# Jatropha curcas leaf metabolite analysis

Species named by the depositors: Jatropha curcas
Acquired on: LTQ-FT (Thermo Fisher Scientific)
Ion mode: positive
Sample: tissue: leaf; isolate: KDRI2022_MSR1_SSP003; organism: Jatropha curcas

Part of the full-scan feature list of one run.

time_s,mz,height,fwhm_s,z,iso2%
1307,405.459,4.6e3,23,-,-
1307,529.160,4.4e3,9,-,-
1307,405.196,4.4e3,25,-,-
1307,405.447,3.7e3,9,-,-
1307,445.206,3.2e3,7,-,-
1313,742.698,3.6e3,19,-,-
1314,379.039,1.9e4,14,-,-
1314,311.995,1.3e4,17,-,-
1314,491.336,7.4e3,98,-,-
1314,305.142,5.4e3,25,-,-
1314,266.233,5.0e3,17,-,-
1314,541.281,4.6e3,33,-,-
1316,601.132,2.3e4,12,1,-
1316,579.127,2.1e4,12,1,6
1316,370.592,9.3e3,11,2,-
1316,289.576,6.4e3,9,-,-
1316,311.001,5.4e3,9,-,-
1316,1124.649,5.0e3,40,-,-
1316,599.137,4.8e3,16,-,-
1316,289.569,4.2e3,7,-,-
1316,305.145,2.9e3,9,-,-
1318,579.141,1.5e4,12,1,-
1318,704.129,6.5e3,12,-,-
1318,289.575,5.5e3,9,-,-
1318,601.108,4.4e3,10,-,-
1318,579.270,3.0e3,48,-,-
1323,570.325,6.4e3,62,-,-
1325,405.208,6.3e3,42,-,-
1327,236.184,1.6e4,21,-,-
1327,249.206,9.2e3,14,-,-
1327,1124.649,6.4e3,18,-,-
1327,405.197,5.1e3,23,-,-
1327,359.750,3.6e3,55,-,-
1327,822.908,3.5e3,12,-,-
1328,304.641,9.6e3,14,-,-
1328,296.971,3.4e3,13,-,-
1328,818.914,3.1e3,20,-,-
1328,641.271,3.0e3,29,-,-
1330,236.184,1.2e4,14,-,-
1330,613.177,5.2e3,13,-,-
1330,272.191,4.0e3,47,-,-
1332,727.208,6.7e3,7,-,-
1332,309.004,6.1e3,31,-,-
1332,635.158,4.0e3,10,-,-
1332,562.341,3.4e3,102,-,-
1333,379.039,2.2e4,20,-,-
1333,311.995,1.7e4,30,-,-
1333,405.208,6.2e3,28,2,-
1333,553.930,5.7e3,57,-,-
1333,405.459,5.2e3,30,-,-
1333,561.818,3.2e3,39,-,-
1335,342.175,9.2e3,7,-,-
1335,816.970,7.2e3,55,-,-
1335,342.168,3.2e3,10,-,-
1337,347.131,1.5e4,10,1,-
1337,818.984,9.7e3,73,-,-
1337,272.191,3.6e3,15,-,-
1337,818.968,3.4e3,63,-,-
1338,342.176,1.4e4,12,-,-
1340,381.036,9.1e3,51,-,-
1342,812.992,7.8e3,45,1,-
1342,266.233,4.3e3,13,-,-
1342,296.971,3.7e3,18,-,-
1342,298.189,3.3e3,38,-,-
1343,814.989,2.0e4,69,1,-
1343,304.641,9.2e3,17,2,-
1343,382.029,6.8e3,55,-,-
1343,470.357,6.1e3,18,-,-
1343,491.336,5.7e3,25,-,-
1343,309.004,5.5e3,12,-,-
1343,814.945,4.3e3,54,-,-
1345,820.980,3.4e3,50,1,-
1348,821.391,4.9e3,20,-,-
1348,359.749,3.5e3,78,-,-
1352,379.039,1.9e4,13,-,-
1352,469.354,1.4e4,13,-,-
1352,304.634,7.8e3,22,-,-
1353,266.233,4.3e3,7,-,-
1353,553.929,4.0e3,24,-,-
1353,415.448,3.9e3,8,-,-
1353,635.297,3.6e3,27,-,-
1355,821.893,4.0e3,32,-,-
1358,540.947,7.8e3,32,-,-
1360,208.039,7.2e3,15,-,-
1360,415.449,6.1e3,10,-,-
1360,405.196,5.2e3,37,2,-
1360,249.204,2.9e3,83,-,-
1362,236.184,1.5e4,20,-,-
1363,309.004,6.3e3,15,-,-
1365,405.208,6.0e3,17,-,-
1365,415.198,4.1e3,32,-,-
1367,816.986,2.1e4,67,1,-
1367,304.634,7.6e3,20,-,-
1367,491.336,5.4e3,22,-,-
1367,365.084,4.9e3,7,-,-
1367,843.456,4.4e3,25,-,-
1367,608.275,3.5e3,54,-,-
1368,304.641,9.7e3,27,-,-
1368,583.166,9.0e3,12,-,-
1368,631.263,7.7e3,23,-,-
1368,449.107,6.8e3,10,-,-
1368,470.357,6.3e3,22,-,-
1368,816.942,4.9e3,60,-,-
1368,360.129,4.9e3,7,-,-
1368,266.233,4.5e3,19,-,-
1368,832.398,3.5e3,22,-,-
1370,541.282,5.5e3,29,-,-
1372,309.004,7.1e3,15,-,-
1372,377.038,5.1e3,22,-,-
1374,236.185,1.1e4,8,-,-
1374,311.001,5.7e3,22,-,-
1374,539.644,3.2e3,15,-,-
1378,208.039,8.5e3,8,-,-
1380,379.039,1.9e4,10,-,-
1380,449.094,5.1e3,15,-,-
1382,266.233,5.2e3,15,-,-
1385,540.947,9.2e3,36,-,-
1385,743.033,3.6e3,17,-,-
1387,450.111,7.6e3,19,-,-
1387,405.208,6.7e3,37,-,-
1387,405.196,4.5e3,13,-,-
1387,612.290,4.3e3,27,-,-
1387,203.096,3.1e3,25,3,-
1387,608.267,3.0e3,12,-,-
1389,469.354,1.9e4,46,-,-
1389,271.188,1.8e4,46,-,-
1389,305.136,5.6e3,195,-,-
1389,379.029,4.9e3,19,-,-
1389,553.930,4.7e3,29,-,-
1389,1103.702,4.0e3,14,-,-
1390,491.336,9.3e3,28,-,-
1390,727.209,9.3e3,14,1,-
1390,1124.649,5.4e3,65,-,-
1390,405.447,4.9e3,88,-,-
1390,405.458,4.7e3,10,-,-
1392,307.994,1.6e4,385,-,-
1392,663.102,1.3e4,9,1,-
1392,821.909,1.3e4,97,-,-
1392,309.991,1.1e4,344,-,-
1392,304.634,8.0e3,36,-,-
1392,377.032,6.9e3,45,-,-
1392,311.001,6.0e3,38,-,-
1392,266.233,4.8e3,24,-,-
1392,570.828,4.7e3,45,-,-
1392,749.191,4.1e3,9,-,-
1392,822.396,4.1e3,24,-,-
1392,818.413,3.9e3,45,-,-
1394,311.995,1.7e4,46,-,-
1394,304.641,1.0e4,24,-,-
1394,249.206,8.3e3,61,-,-
1394,344.132,7.8e3,16,-,-
1394,470.357,6.3e3,36,-,-
1394,289.575,6.0e3,13,-,-
1394,669.120,5.9e3,9,-,-
1394,289.569,5.0e3,12,-,-
1394,311.988,4.3e3,168,-,-
1394,229.141,4.1e3,14,-,-
1394,739.238,3.7e3,10,-,-
1396,601.132,5.1e3,9,-,-
1397,541.281,3.9e3,21,-,-
1397,359.715,3.6e3,13,-,-
1397,359.754,3.2e3,24,-,-
1399,411.060,9.7e3,9,-,-
1399,349.087,8.9e3,12,-,-
1399,349.081,8.0e3,12,-,-
1399,344.126,5.8e3,10,1,-
1401,811.877,3.5e3,57,-,-
1404,309.004,6.4e3,28,-,-
1404,1125.653,3.6e3,97,-,-
1404,359.757,3.5e3,22,-,-
1406,553.931,5.2e3,24,-,-
1406,298.189,4.0e3,42,-,-
1408,379.039,2.2e4,20,-,-
1408,459.184,8.3e3,10,-,-
1408,405.459,5.0e3,22,-,-
1408,405.196,4.7e3,22,-,-
1408,819.987,3.3e3,13,-,-
1409,820.980,3.4e3,17,-,-
1413,271.188,1.7e4,5,-,-
1413,814.972,5.4e3,17,1,-
1414,305.142,6.7e3,36,-,-
1414,266.233,4.3e3,12,-,-
1414,561.840,4.1e3,61,-,-
1414,579.270,3.7e3,61,-,-
1416,304.641,1.0e4,26,-,-
1416,405.208,7.4e3,51,-,-
1416,491.336,6.6e3,8,-,-
1416,380.038,3.6e3,30,-,-
1416,821.390,3.3e3,61,-,-
1416,213.018,3.1e3,20,-,-
1419,539.636,3.5e3,25,-,-
1419,816.970,3.0e3,8,-,-
1421,236.184,1.8e4,40,-,-
1421,884.242,8.2e3,15,-,-
1421,772.318,6.8e3,9,-,-
1421,249.206,6.5e3,25,-,-
1421,539.588,3.8e3,34,-,-
1421,415.449,3.1e3,13,-,-
1423,406.164,3.6e3,13,-,-
1423,821.893,3.2e3,24,-,-
1425,494.110,1.4e4,11,-,-
1425,889.178,6.5e3,12,1,-
1425,951.167,5.2e3,11,-,-
1425,889.146,5.2e3,12,-,-
1427,867.165,2.1e4,12,1,-
1427,381.036,1.1e4,28,-,-
1427,433.594,5.2e3,10,2,-
1427,405.458,5.1e3,39,-,-
1427,433.607,4.9e3,10,2,-
1427,433.603,3.1e3,8,-,-
1430,298.189,4.6e3,34,-,-
1430,612.290,3.1e3,108,-,-
1432,811.905,7.6e3,12,-,-
1432,302.567,6.3e3,12,-,-
1432,272.191,4.3e3,67,-,-
1432,608.273,4.2e3,16,-,-
1434,291.577,1.3e4,10,-,-
1434,372.600,9.6e3,10,-,-
1434,352.588,8.5e3,14,-,-
1434,309.004,6.2e3,12,-,-
1434,468.122,5.4e3,8,-,-
1434,818.413,5.2e3,35,2,-
1434,372.591,3.3e3,26,-,-
1437,1192.444,7.9e3,16,-,-
1437,544.115,5.1e3,10,-,-
1437,294.063,4.0e3,13,-,-
1437,229.141,3.9e3,28,-,-
1437,662.129,3.7e3,14,-,-
1437,467.113,3.5e3,22,-,-
1439,627.130,2.2e4,20,1,-
1439,602.140,2.0e4,14,2,-
1439,302.568,1.7e4,10,-,-
1439,607.154,1.2e4,22,-,-
1439,291.586,1.2e4,22,-,-
1439,489.100,8.5e3,16,-,-
1439,1071.261,7.9e3,14,1,-
1439,331.573,7.4e3,10,2,-
1439,449.108,6.1e3,12,-,-
1439,757.089,5.4e3,14,-,-
1439,893.221,5.1e3,12,-,-
1439,695.118,5.0e3,16,-,-
1439,201.719,4.9e3,16,-,-
1439,606.165,4.8e3,18,-,-
1439,1203.271,4.6e3,12,-,-
1439,1147.315,4.1e3,15,-,-
1439,291.589,4.0e3,20,-,-
1439,602.115,3.6e3,20,2,-
1441,291.577,2.3e4,10,-,-
1441,372.600,1.3e4,12,2,-
1441,1182.352,1.2e4,16,1,-
1441,600.193,6.4e3,24,-,-
1441,352.078,6.3e3,15,-,-
1441,565.134,6.2e3,22,1,-
1441,467.104,5.3e3,24,-,-
1441,1066.304,4.0e3,8,-,-
1441,667.089,3.7e3,18,-,-
1441,647.136,3.5e3,13,-,-
1443,271.188,2.2e4,20,-,-
1443,304.641,1.2e4,14,-,-
1443,1191.441,1.1e4,22,-,-
1443,304.634,9.3e3,12,-,-
1443,201.713,5.9e3,12,-,-
1443,352.083,4.5e3,20,-,-
1443,667.108,4.2e3,12,-,-
1443,627.121,4.2e3,15,-,-
1443,344.098,2.9e3,18,-,-
1445,662.140,2.0e4,24,1,-
1445,302.574,1.8e4,24,-,-
1445,584.146,1.6e4,22,1,-
1445,673.136,1.1e4,16,-,-
1445,309.004,7.1e3,16,-,-
1445,405.196,5.3e3,36,-,-
1445,302.577,5.3e3,20,2,-
1445,626.279,5.2e3,12,-,-
1445,1177.260,4.7e3,10,-,-
1445,492.339,3.9e3,14,-,-
1445,627.103,3.8e3,16,-,-
1447,1155.278,1.9e4,12,1,24
1447,605.162,1.4e4,22,-,-
1447,584.181,9.5e3,18,-,-
1447,477.115,6.7e3,10,-,-
1447,547.145,5.7e3,14,-,-
1447,689.101,4.9e3,28,-,-
1447,266.233,4.7e3,30,-,-
1447,1101.496,3.2e3,14,1,-
1447,605.107,3.0e3,16,-,-
1449,601.140,1.3e4,8,-,-
1449,772.318,7.8e3,18,-,-
1449,304.634,7.7e3,41,-,-
1449,950.365,5.3e3,14,-,-
1449,226.559,3.1e3,11,-,-
1449,271.191,3.0e3,17,-,-
1451,291.084,2.2e4,10,1,-
1451,271.188,2.1e4,29,-,-
1451,455.100,2.0e4,8,2,-
1451,351.087,1.7e4,8,2,-
1451,355.103,1.1e4,11,-,-
1451,381.036,1.1e4,24,-,-
1451,600.140,1.1e4,8,-,-
1451,247.073,5.5e3,13,-,-
1451,553.930,5.1e3,16,-,-
1451,635.297,3.4e3,82,-,-
1451,955.958,3.1e3,8,-,-
1451,351.078,2.9e3,8,-,-
1453,377.084,1.1e4,8,-,-
1455,491.336,8.7e3,39,-,-
1455,406.165,4.2e3,24,-,-
1458,249.206,7.6e3,57,-,-
1458,405.459,4.0e3,17,-,-
1460,223.384,3.0e3,17,-,-
1462,304.641,9.7e3,40,-,-
1462,470.357,6.9e3,23,-,-
1462,1123.726,3.4e3,27,-,-
1462,867.198,3.1e3,10,-,-
1464,540.613,1.3e4,56,3,-
1464,867.216,1.1e4,12,1,-
1464,381.036,1.0e4,32,-,-
1464,612.209,6.2e3,46,-,-
1464,773.322,3.2e3,9,-,-
1467,821.391,3.7e3,16,-,-
1469,266.233,5.6e3,29,-,-
1469,415.198,5.4e3,29,-,-
1469,608.266,3.1e3,24,-,-
1471,349.089,7.5e3,7,-,-
1473,298.189,3.3e3,24,-,-
1474,359.756,3.9e3,28,-,-
1474,820.980,3.6e3,24,-,-
1474,359.750,3.0e3,44,-,-
1476,304.634,8.7e3,25,-,-
1476,821.893,3.3e3,71,-,-
1478,950.366,1.4e4,22,1,-
1478,950.344,3.4e3,14,-,-
1480,405.196,5.1e3,34,-,-
1480,813.995,2.9e3,17,-,-
1481,382.029,4.9e3,17,-,-
1481,814.945,4.2e3,65,-,-
1481,229.141,3.3e3,10,-,-
1483,553.596,1.5e4,48,-,-
1483,610.212,7.8e3,33,-,-
1483,305.142,5.9e3,54,-,-
1483,770.302,5.7e3,22,-,-
1483,405.208,5.6e3,19,-,-
1483,608.267,5.5e3,15,-,-
1483,405.459,5.2e3,33,-,-
1483,811.877,3.7e3,91,-,-
1486,266.233,4.8e3,25,-,-
1488,379.039,1.9e4,8,-,-
1488,304.641,9.9e3,17,-,-
1488,309.004,6.7e3,43,-,-
1488,382.029,4.9e3,10,-,-
1488,405.447,4.4e3,22,-,-
1488,570.828,3.3e3,31,-,-
1488,739.240,3.2e3,44,-,-
1490,271.189,1.4e4,8,-,-
1490,818.968,5.1e3,13,-,-
1490,229.141,3.5e3,8,-,-
1490,469.339,3.0e3,62,-,-
1490,818.939,3.0e3,70,-,-
1491,208.039,8.3e3,54,-,-
1491,1124.650,6.5e3,76,-,-
1491,814.973,5.2e3,50,-,-
1491,539.586,3.0e3,8,-,-
1494,311.001,6.1e3,64,-,-
1494,570.827,4.9e3,62,-,-
1494,843.456,4.5e3,30,1,-
1496,814.989,2.1e4,69,1,97
1496,609.294,1.9e4,11,1,-
1496,607.266,1.5e4,53,1,-
1496,381.036,1.1e4,7,-,-
1496,304.634,8.1e3,15,-,-
1496,631.263,6.4e3,21,1,-
1496,553.930,6.3e3,8,-,-
1496,405.196,5.6e3,46,2,-
1496,810.941,4.9e3,35,-,-
1496,626.279,3.9e3,46,-,-
1496,609.304,3.2e3,20,-,-
1498,305.136,5.4e3,30,-,-
1499,469.354,1.9e4,48,1,-
1499,1119.727,1.3e4,120,1,-
1499,304.641,1.1e4,31,2,-
1499,818.984,1.0e4,45,-,-
1499,570.325,7.2e3,33,-,-
1499,579.150,6.7e3,16,1,-
1499,236.180,6.4e3,8,-,-
1499,405.208,6.4e3,54,2,-
1499,405.459,5.3e3,15,-,-
1499,816.942,5.2e3,49,-,-
1499,349.090,4.7e3,8,-,-
1499,551.352,4.4e3,13,-,-
1499,388.254,3.8e3,10,-,-
1501,812.993,9.6e3,63,1,-
1501,382.029,6.4e3,12,-,-
1501,1125.651,4.2e3,21,-,-
1503,359.749,3.4e3,20,-,-
1503,235.000,3.1e3,18,-,-
1504,271.189,1.7e4,12,-,-
1504,589.153,4.5e3,10,-,-
1504,405.710,2.9e3,10,-,-
1506,249.206,9.2e3,13,-,-
1506,304.635,7.8e3,8,-,-
